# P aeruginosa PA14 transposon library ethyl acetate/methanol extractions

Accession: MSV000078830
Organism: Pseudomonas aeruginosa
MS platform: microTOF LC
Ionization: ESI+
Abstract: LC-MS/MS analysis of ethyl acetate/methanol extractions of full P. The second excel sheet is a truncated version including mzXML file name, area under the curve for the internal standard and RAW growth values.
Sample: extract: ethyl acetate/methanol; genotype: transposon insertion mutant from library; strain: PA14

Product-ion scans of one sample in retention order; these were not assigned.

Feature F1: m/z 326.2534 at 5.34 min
326.2504:100 172.0741:59 198.0982:26 324.2319:23 190.0379:14 159.0656:11 160.0779:9 188.0749:9 184.0782:8 175.0656:8 180.0423:7 212.1000:7 228.1447:7 173.0789:6 99.0242:6 148.0243:6 186.0842:5 185.0887:4 199.0967:4

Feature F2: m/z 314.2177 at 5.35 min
314.2160:100 188.0742:35 312.1984:27 146.0612:24 175.0665:24 170.0953:20 202.0847:20 200.0692:20 159.0716:12 268.2261:11 260.0533:11 120.0659:10 226.0892:10 227.1018:10 184.0871:9 198.0907:9 296.3365:9 147.0720:9 161.0471:9 172.0679:9 215.0901:8 298.2176:8

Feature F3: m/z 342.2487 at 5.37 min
159.0693:100 188.0735:50 324.2278:49 175.0625:37 172.0774:36 160.0759:35 158.0598:33 200.1014:29 340.2232:24 230.1128:20 130.0763:19 170.0671:18 228.1385:16 173.0870:16 203.1370:16 267.1415:16 187.0971:15 211.1078:14 240.2384:14 132.0491:14 189.2216:12 244.1429:12

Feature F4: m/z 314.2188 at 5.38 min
175.0614:100 188.0735:58 312.2295:56 159.0662:32 172.0678:31 186.0549:28 268.2051:27 189.0814:26 184.0842:19 176.0735:19 201.0756:17 203.1006:16 227.0196:16 185.0886:15 147.0719:15 174.1307:15 174.0505:14 202.0846:14 217.1138:14 212.0813:14 160.0698:13 183.0651:12

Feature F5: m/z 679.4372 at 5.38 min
199.1694:100 181.1595:94 163.1504:87 153.1279:84 171.1388:80 293.1234:41 239.0920:38 135.1178:22 183.0663:19 153.0558:18 111.0499:15 257.1029:15 201.0732:11 213.0794:10 129.0601:10 154.1290:9 275.1101:7 141.0593:7 159.0554:6 123.1159:6 95.0929:6 125.0659:6

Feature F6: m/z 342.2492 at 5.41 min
342.2452:100 159.0698:48 202.0864:26 186.0946:23 324.2330:19 172.0803:17 212.1000:13 228.1422:12 162.0516:11 160.0699:8 240.2339:8 176.0621:8 299.2200:7 200.1053:7 203.1098:7 213.1129:7 214.1284:7 293.1432:7 324.3688:7 132.0413:7 158.0683:7 116.0564:6

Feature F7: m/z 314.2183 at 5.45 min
175.0615:100 188.0715:59 186.0521:36 106.0642:29 184.0752:27 174.0571:23 225.0835:21 296.3358:21 146.0609:21 189.0723:21 149.0324:19 202.0933:19 230.1317:19 189.0022:18 268.2568:17 159.0683:16 109.1051:16 187.0619:16 176.0702:15 212.0745:15 297.2271:14 312.2354:14

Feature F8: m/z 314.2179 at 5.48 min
314.2138:100 175.0663:19 189.0786:16 186.0542:13 312.1935:12 146.0637:11 174.0515:11 188.0708:11 199.0660:8 296.3307:8 170.0919:7 187.0533:7 176.0703:7 195.0433:7 200.0959:7 242.1189:6 147.0718:6 158.0600:6 228.8284:5 202.0934:5 230.1125:5 203.8277:5

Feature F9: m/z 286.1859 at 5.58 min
175.0622:100 284.3291:77 186.0553:52 188.0697:38 200.0686:18 146.0626:18 189.0721:18 147.0716:14 174.0526:14 162.0564:13 284.1548:12 204.1097:11 244.1261:11 159.0686:11 158.0555:10 176.0652:9 170.1000:9 218.0911:9 270.1914:8 241.1773:8 172.0758:7 212.1107:7

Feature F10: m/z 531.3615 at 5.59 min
153.1270:100 171.1363:63 135.1180:62 179.1454:56 137.1333:46 161.1327:45 95.0851:22 111.1167:19 155.1417:19 163.1515:17 181.1619:17 162.1379:14 180.1444:12 109.1028:11 141.0968:11 154.1309:10 85.0329:9 199.1673:9 511.3232:8 133.1021:8 127.0748:7 193.1251:7

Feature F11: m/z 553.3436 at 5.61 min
553.3357:100 357.1889:46 211.1329:42 407.2765:40 409.2958:39 169.0458:18 239.1696:11 187.0542:10 451.2404:10 385.2119:8 358.1921:8 210.9199:7 284.1546:7 411.2012:7 383.2081:7 408.2874:7 339.1688:7 129.0479:6 212.1363:6 238.1479:6 240.1586:5 298.3486:5

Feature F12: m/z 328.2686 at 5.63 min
326.2486:100 159.0698:63 184.0754:43 172.0788:23 186.0953:17 235.0890:17 86.1117:16 228.1391:16 217.0474:14 255.1319:14 280.9191:14 245.1127:13 146.0298:12 168.0941:12 256.1641:11 203.0909:10 285.2192:10 238.1126:10 169.0044:9 190.0285:9 211.1071:8

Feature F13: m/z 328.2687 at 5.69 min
328.2641:100 326.2529:93 184.0795:48 159.0708:22 185.0788:15 160.0857:12 186.0943:12 172.0818:11 173.0891:11 326.3754:9 187.0882:8 168.0817:7 199.0868:7 273.1543:7 146.0995:6 229.0984:5 177.0442:5 190.0289:5 213.0196:5 175.0653:5 215.1178:5 270.0870:5

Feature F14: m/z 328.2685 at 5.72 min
328.2646:100 326.2465:63 184.0755:14 172.0734:9 186.0930:8 159.0738:7 160.0721:7 326.3806:6 158.0602:5 185.0973:4 227.0964:4 254.1055:4 198.0458:4 98.9797:4 203.0828:4 146.0611:3 173.0845:3 273.1335:3 228.1446:3 268.1529:3

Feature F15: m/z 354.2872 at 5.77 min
159.0688:100 172.0731:94 352.2614:66 186.0958:60 200.1051:45 129.0700:42 298.2284:34 242.1587:31

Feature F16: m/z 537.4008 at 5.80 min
153.1286:100 199.1670:89 181.1613:73 182.1598:72 164.1507:71 537.3958:61 171.1352:56 200.1754:47 154.1268:43 163.1452:43 135.1217:41 340.3208:29 139.0378:16 111.0846:14 97.0623:14 255.7641:14 108.0890:13 125.0935:13 71.0880:12 157.1202:11 422.4141:11 115.0833:11

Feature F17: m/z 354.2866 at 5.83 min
172.0758:100 159.0652:71 352.2643:32 83.0465:18 239.2020:18 168.0780:18 109.1052:14 198.0994:14

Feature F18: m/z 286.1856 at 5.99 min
175.0630:100 186.0571:77 146.0619:24 202.0847:17 147.0667:17 188.0702:16 200.0785:15 173.0726:13 174.0533:13 284.3250:12 159.0635:11 198.0907:11 187.0623:10 144.0423:9 133.0466:9 162.0597:9 170.0589:9 176.0686:8 158.0683:7 107.0711:7 123.1160:7 148.0553:7

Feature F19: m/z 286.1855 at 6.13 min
286.1831:100 186.0553:61 175.0654:36 188.0713:22 202.0887:12 189.0756:11 161.0471:9 187.0621:7 147.0669:7 284.3276:6 215.0995:6 230.1226:6 132.0487:6 284.1741:5 146.0612:5 174.0551:5 268.1972:5 212.1093:5 200.0650:5 162.0598:5 201.0848:5 184.0843:4

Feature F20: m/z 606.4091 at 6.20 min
606.4001:100 289.1516:11 193.9057:11 199.0876:9 603.3972:8 285.2009:7 144.0728:7 604.4565:7 461.3262:5

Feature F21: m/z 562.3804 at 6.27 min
562.3769:100 181.1594:30 323.3140:12 199.1700:11 315.1829:10 139.1133:8 179.0518:8 154.1268:8 342.1466:8 107.0712:8 121.1018:8 153.1314:8 111.0782:7 136.1226:7 221.1334:7 252.0881:7 397.1805:7 262.1236:6 210.1923:6 457.3111:6 163.1490:6 175.0742:6

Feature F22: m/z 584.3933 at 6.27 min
385.2290:100 166.0929:56 437.3206:53 567.1608:52 239.1584:50 383.1684:42 336.3824:41 438.3109:39 440.2448:39 183.1862:38 495.3208:35 169.0383:33 177.1125:33 212.1280:33 266.1739:33 312.1351:32 357.1990:32 382.3704:32 296.1961:30 352.3011:30 381.1624:30 314.2444:29

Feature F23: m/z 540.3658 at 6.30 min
537.3908:100 538.3933:62 133.0906:49 144.0806:38 469.3256:34 258.1449:28 199.0877:26 422.2442:22 280.2901:21 227.1733:20 271.1883:20 221.1330:19 514.7709:19 275.1069:18 476.3969:17

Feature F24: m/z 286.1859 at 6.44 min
186.0560:100 175.0639:62 188.0737:34 284.2938:32 146.0609:30 187.0620:22 176.0670:16 198.0904:14 202.0872:14 174.0665:13 159.0688:12 147.0706:12 136.9713:9 163.1485:9 282.2780:9 118.0628:9 203.0822:8 200.0689:8 260.1556:7 226.1559:6 227.1250:6 132.0484:6

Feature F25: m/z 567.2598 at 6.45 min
294.0645:100 368.3497:38 311.2963:25 247.2433:14 369.3604:11 265.2504:10 295.0639:10 219.2035:7 266.0692:7 286.1786:7 167.1620:6 284.1659:6 435.1365:6 95.0812:5 102.0917:5 248.2566:5 312.0779:5 312.3065:5

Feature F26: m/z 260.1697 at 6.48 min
260.1671:100 175.0606:35 159.0714:17 176.0704:13 147.0698:12 258.1505:12 200.1141:6 188.0718:5

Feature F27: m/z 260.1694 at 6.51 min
260.1674:100 175.0646:56 188.0658:15 189.0776:12 186.0583:12 258.1472:12 176.0659:11 146.0623:11 173.1394:8 243.0817:7 190.0796:7 193.1075:6

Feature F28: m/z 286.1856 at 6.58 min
286.1828:100 186.0543:75 284.2945:22 175.0632:20 188.0712:16 146.0570:14 189.0788:10 158.0602:10 147.0704:7 176.0681:7 171.0660:7 159.0634:6 184.0669:6 240.1792:6 187.0663:6 174.0550:6 230.1225:6 172.1096:5 200.0733:5 216.1007:5 268.1634:5 162.0596:4

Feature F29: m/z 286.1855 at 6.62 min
186.0569:100 175.0621:46 188.0746:29 202.0861:20 146.0590:16 284.2948:13 160.0777:12 185.0797:12 184.0839:11 200.0779:10 189.0811:9 187.0552:9 147.0679:8 222.0815:8 177.0781:7 212.0625:7 284.1765:7 148.0705:7 171.0992:6 155.0694:6 159.0712:6 268.1735:5

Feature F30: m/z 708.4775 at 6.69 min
708.4738:100 144.0726:22 607.3895:13 424.2759:13 276.1433:13 166.0841:12 89.0567:12 333.1859:11 413.2807:10 563.5098:10 495.2624:9 87.0428:8 513.3682:8 220.8483:8 444.2913:8 223.1465:7 650.6395:7 177.1196:7 439.1874:7 376.1875:7 221.1421:6 391.1878:6

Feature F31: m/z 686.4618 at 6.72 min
686.4530:100 469.3412:9 166.0878:9 177.1146:7 222.1384:7 406.2106:6 286.1784:6 499.3702:6 595.3078:5 167.0548:5 413.2807:5 437.1862:5 553.2501:5 657.3307:5 327.2788:5 189.0985:4 164.9198:4 333.1975:4 614.3208:4 304.2791:4 465.2708:4 577.5276:4

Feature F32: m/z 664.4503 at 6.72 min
166.0959:100 177.1120:92 297.0952:86 133.0938:84 258.1035:73 144.0803:69 463.2304:67 499.3560:67 471.3179:65 357.1496:63 89.0642:61 129.9910:61 532.3430:61 632.4299:61 371.2343:59 621.4026:57 495.2564:53 439.1741:51 473.3264:49 589.6297:49 333.1859:47 653.6507:47

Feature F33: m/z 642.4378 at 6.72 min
144.0805:100 177.1120:95 260.0835:85 377.2019:85 275.1804:80 464.2598:75 188.0919:70 283.2531:70 314.2136:67 221.1326:65 307.1431:65 229.1369:62 378.2424:62 429.2794:62 543.4128:60 133.0899:57 172.1177:57 199.0963:57 288.1658:57 435.1894:57 201.0888:55 529.3033:52

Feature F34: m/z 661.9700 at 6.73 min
89.0582:100 177.1199:70 495.2672:62 188.1027:56 221.1353:56 274.1874:51 71.0504:48 439.2008:46 406.0564:45 467.2034:44 71.0880:42 166.0967:42 175.0652:41 568.2979:41 266.1627:37 349.1725:35 305.1581:34 543.3667:34 165.9856:32 333.1923:32 399.2651:31 523.2791:31

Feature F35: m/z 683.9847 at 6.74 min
144.0750:100 286.1784:81 177.1120:48 117.0952:40 166.0923:39 311.1776:39 520.1054:36 495.2766:35 642.4229:35 330.2026:33 568.3587:33 251.1470:30 552.3360:30 222.1479:29 377.2143:28 430.2704:25 642.9400:25 133.0830:24 378.2238:23 663.4481:23 657.3481:17

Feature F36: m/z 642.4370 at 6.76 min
642.4277:100 144.0744:23 456.8738:8 166.0843:7 378.2090:7 133.0862:6 333.1862:6 188.1183:6 594.6398:5 421.2443:5 89.0609:5 565.7637:5 71.0880:5 95.1247:4 187.1405:4 174.9557:4 441.3142:4 288.1985:4 379.2102:4 540.4179:4 212.2482:4 419.2238:4

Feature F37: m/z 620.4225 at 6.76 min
620.4141:100 146.0995:10 166.0860:9 177.1118:6 613.3422:5 618.5171:4 322.0880:4 617.5065:4 333.1956:4 340.3679:4 188.1096:4 234.1230:3 378.2303:3 89.0583:3 188.8972:3 275.1383:3 537.3995:3 133.0979:3 288.1985:3 479.2385:3 515.3635:3 583.7944:3

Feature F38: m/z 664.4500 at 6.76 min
664.4427:100 439.2082:35 286.1786:22 333.1877:18 166.0925:17 611.3234:17 495.2581:15 144.0804:13 340.0152:13 604.2054:12 497.2933:11 133.0831:10 377.2174:10 609.4181:10 620.4343:9 288.1985:9 551.3333:9 297.3262:8 375.1995:8 552.3514:8 332.1747:8 199.0964:7

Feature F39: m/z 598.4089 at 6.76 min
598.4001:100 596.2919:64 497.2791:8 555.2763:7 334.1991:7 404.2863:6 257.2442:6 377.2098:6 543.3705:6 144.0727:6 314.1936:6 323.1183:6 551.3184:6 134.0924:5 270.1851:5 339.2165:5 312.1343:5 480.2856:5 501.3524:5 178.1144:5 450.4391:5 210.0901:5

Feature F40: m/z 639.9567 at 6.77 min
177.1129:100 287.1607:75 133.0831:69 175.0947:62 180.1019:58 598.4012:58 368.1097:55 369.3458:51 311.1733:49 391.1939:48 202.0753:45 379.7814:45 454.2619:45 144.0804:43 332.3141:42 378.2180:42 354.3129:40 421.2359:40 89.0763:38 136.1074:38 513.4120:38 613.3580:37

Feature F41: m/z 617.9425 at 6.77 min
144.0773:100 166.0914:65 557.3509:62 89.0583:52 258.1515:52 377.2228:51 259.1800:49 436.2142:48 118.0905:46 116.0150:44 188.1271:44 266.1629:44 569.3168:44 71.0504:43 421.2126:43 449.2495:38 465.2770:38 471.3183:38 441.3276:36 499.3632:36 527.3845:36 122.0643:35

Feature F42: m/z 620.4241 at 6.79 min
144.0812:100 166.0923:44 421.2379:40 420.2157:37 333.1974:35 377.2232:35 287.1496:34 496.3693:33 288.1874:31 184.8889:30 133.0856:29 177.1082:27 578.3396:27 599.4359:27 613.3435:27 197.1137:25 419.2233:25 513.3825:25 179.1279:25 221.1326:25 455.3432:25 469.3631:25

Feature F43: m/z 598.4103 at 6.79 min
598.4017:100 596.3017:12 144.0786:4 377.2204:3 443.2383:3 124.0864:3 287.1324:2 177.1119:2 461.2981:2 479.2380:2 498.2740:2 510.9304:2 585.1498:2 349.1724:2 178.1227:2 133.0830:2 333.1793:2 334.2104:2 90.0655:2 221.1420:2 210.1176:2 283.1780:2

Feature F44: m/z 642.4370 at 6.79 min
144.0762:100 188.0919:89 314.2206:84 87.0428:81 548.0601:81 133.0866:78 342.3341:78 545.3775:65 639.4214:65 334.1988:62 308.2163:59 177.1119:57 284.1549:57 543.3848:57 385.2785:54 349.1724:51 419.2364:51 471.3870:51 640.4695:51 457.3115:35

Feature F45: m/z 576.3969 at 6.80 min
576.3900:100 445.2082:8 347.1778:6 361.1370:5 116.0217:5 377.2083:4 421.2485:4 166.0923:4 545.5115:4 215.0802:4 178.1227:4 333.1901:4 147.1180:3 168.0117:3 409.1575:3 177.1119:3 332.9066:3 352.2639:3 419.2494:3 427.3139:3 455.3447:3 333.9890:3

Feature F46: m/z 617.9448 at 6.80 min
576.8843:100 421.2502:73 525.2929:70 419.2233:59 166.0882:44 377.2230:43 463.2303:42 507.2596:41 177.1279:38 615.4224:38 286.1891:36 133.0977:35 289.1729:33 499.3843:33 219.1750:30 526.3013:30 613.3574:30 444.3181:28 458.3595:27 523.2643:27 333.1974:25 283.1887:23

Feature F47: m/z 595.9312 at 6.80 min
89.0614:100 144.0765:94 221.1285:65 260.1657:59 333.1742:59 166.0879:57 177.1967:57 469.3825:56 561.2695:56 268.0689:52 107.0708:50 421.2281:50 497.2785:50 501.3090:50 396.3858:48 438.2262:48 564.3693:48 457.3094:44 557.2601:44 443.3111:43 314.1981:41 429.3586:41

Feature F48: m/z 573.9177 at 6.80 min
487.1961:100 365.2655:65 543.2742:62 302.1703:57 166.0841:56 243.9767:56 527.3986:56 432.1365:54 177.1136:52 348.1874:49 494.6951:46 187.0619:44 221.1420:43 386.2424:43 389.9717:43 449.2355:43 287.1496:41 445.2022:41 459.3016:40 308.3506:38 315.1478:38 417.2030:38

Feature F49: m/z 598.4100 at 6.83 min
596.2939:100 333.1867:19 166.0938:16 596.5009:13 177.1078:13 89.0607:12 117.0951:11 549.5378:10 259.1282:10 596.6675:10 347.1741:9 377.2139:9 124.0792:9 97.0989:9 393.2128:9 133.0903:8 183.0646:8 199.1051:8 221.1513:8 385.1530:8 454.6550:8 377.3129:8

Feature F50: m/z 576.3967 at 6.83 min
347.1741:100 242.9919:93 144.0758:63 189.1071:60 235.0499:59 543.2695:57 376.0759:56 527.7202:54 133.0875:53 358.8979:49 89.0607:47 488.1951:47 177.1147:46 178.1141:44 481.6965:44 463.2574:43 413.2802:41 345.1581:40 263.1554:38 294.2017:38 341.0967:38 368.1334:38

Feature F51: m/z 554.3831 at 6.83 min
552.3923:100 551.3956:83 239.1295:46 551.6208:44 313.2644:38 166.0922:37 289.1618:35 188.1005:31 314.2204:29 392.1898:29 377.2241:28 124.0792:25 333.2670:25 543.3992:25 177.1118:24 218.1286:23 295.1472:23 371.1602:23 482.4242:23 149.1347:22 250.1780:22 299.3513:22

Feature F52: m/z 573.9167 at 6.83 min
166.0922:100 445.2028:59 569.3158:45 144.0753:43 261.0996:40 529.3665:40 116.0193:39 347.1839:39 361.1399:37 368.1334:36 543.2545:35 507.6648:34 377.2056:32 307.1428:30 159.0951:29 210.1175:27 222.1477:26 462.2975:24 299.1418:23 517.1873:23 318.0053:23 369.3696:23

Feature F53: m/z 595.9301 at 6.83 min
89.0610:100 554.8535:81 83.0870:79 97.1014:71 470.4322:71 497.2865:69 578.5078:67 200.0595:65 396.3789:63 425.2213:63 177.1118:62 508.2825:60 377.2097:58 421.2351:58 403.7218:56 67.0158:54 314.1978:50 465.1387:50 539.4395:50 295.2740:48 483.2505:48 390.7521:46

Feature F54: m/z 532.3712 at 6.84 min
144.0801:100 115.0215:55 127.0358:52 314.2091:48 333.2321:45 69.0713:44 313.2721:44 403.1969:44 210.0805:42 177.1118:40 271.1875:40 286.1673:40 511.3911:40 276.1749:39 229.1463:37 272.1645:37 481.2909:37 526.3009:35 243.1311:34 378.2173:34 258.1441:32 425.3658:31

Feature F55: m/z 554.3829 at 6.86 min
554.3755:100 144.0805:6 89.0583:6 210.1180:4 551.3636:4 177.1122:4 551.6369:4 134.0925:3 332.2214:3 527.2238:3 218.1010:3 481.2747:3 221.1367:3 388.7524:3 88.0747:3 258.1346:3 477.1203:3 123.1229:3 347.1750:3 111.1183:2 273.1756:2 498.4313:2

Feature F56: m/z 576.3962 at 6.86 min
177.1122:100 427.3015:63 89.0644:61 166.1008:54 231.2065:52 144.0805:51 443.2984:49 573.3773:48 243.1516:45 283.1678:43 550.1370:43 175.0570:40 299.0324:39 525.2938:39 571.3112:39 333.1864:37 574.6982:37 377.2143:36 563.9766:36 261.1128:34 419.2371:34 535.4512:34

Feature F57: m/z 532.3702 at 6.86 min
166.0926:100 529.4067:75 102.0724:61 333.1747:60 155.1330:51 143.0190:47 244.1365:47 493.4209:47 529.5240:47 205.1221:46 340.2858:46 188.0705:44 223.1373:42 431.7002:42 530.4001:42 258.1653:40 305.2142:40 442.3595:39 446.5250:39 286.1357:37 174.0886:33 303.3130:33

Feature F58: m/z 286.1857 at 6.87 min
286.1845:100 175.0620:73 186.0572:70 188.0672:30 184.0841:10 176.0620:9 174.0556:9 200.0744:9 146.0688:8 202.0829:8 133.0612:8 199.0966:7 212.0588:7 187.0622:6 158.0601:5 284.2950:5 147.0672:5 162.0515:5 189.0988:5 201.0780:5 238.2961:5 273.1650:4

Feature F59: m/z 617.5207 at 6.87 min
329.2401:100 330.2480:58 189.0901:46 151.1578:41 260.1559:36 576.4109:34 331.1535:29 166.0762:28 511.3492:28 415.2532:26

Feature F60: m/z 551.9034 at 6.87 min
89.0583:100 525.2836:71 549.3749:63 378.1934:49 133.0832:46 209.1398:46 548.4371:46 221.1424:45 248.0560:45 465.2636:43 244.1763:38 341.3448:38 354.2051:38 333.1980:37 533.3737:37 507.9534:35 363.2468:34 377.2148:32 408.2176:32 315.2954:31 137.1355:29 331.1999:29

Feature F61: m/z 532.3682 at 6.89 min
133.0906:100 487.3623:76 169.2038:67 199.0517:65 89.0584:61 177.1123:61 481.2364:61 127.0937:59 333.1888:54 501.3528:54 123.1159:52 377.2273:52 497.4928:52 258.1756:50 289.0976:50 353.9774:50 265.1658:48 172.0846:46 469.3421:46 529.4683:46 375.2122:43 120.0798:41

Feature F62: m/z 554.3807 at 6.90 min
552.4340:100 144.0760:61 381.2613:61 423.2139:59 211.1171:57 550.6456:57 286.1789:52 175.0571:44 437.2403:44 287.1826:43 551.4075:43 270.1816:41 274.1639:39 515.3785:39 177.1091:38 340.3212:36 409.2744:36 244.1764:34 377.2149:34 483.3463:31

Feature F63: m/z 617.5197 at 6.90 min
329.2383:100 260.1662:97 554.4211:53 316.1676:46 330.2541:43 176.0705:38 570.3216:38 286.0172:37 408.2950:37 219.1660:34 391.2574:34 427.3016:33 331.2580:30 381.3235:30 461.3948:28 272.2073:27 577.3448:27 615.3334:24
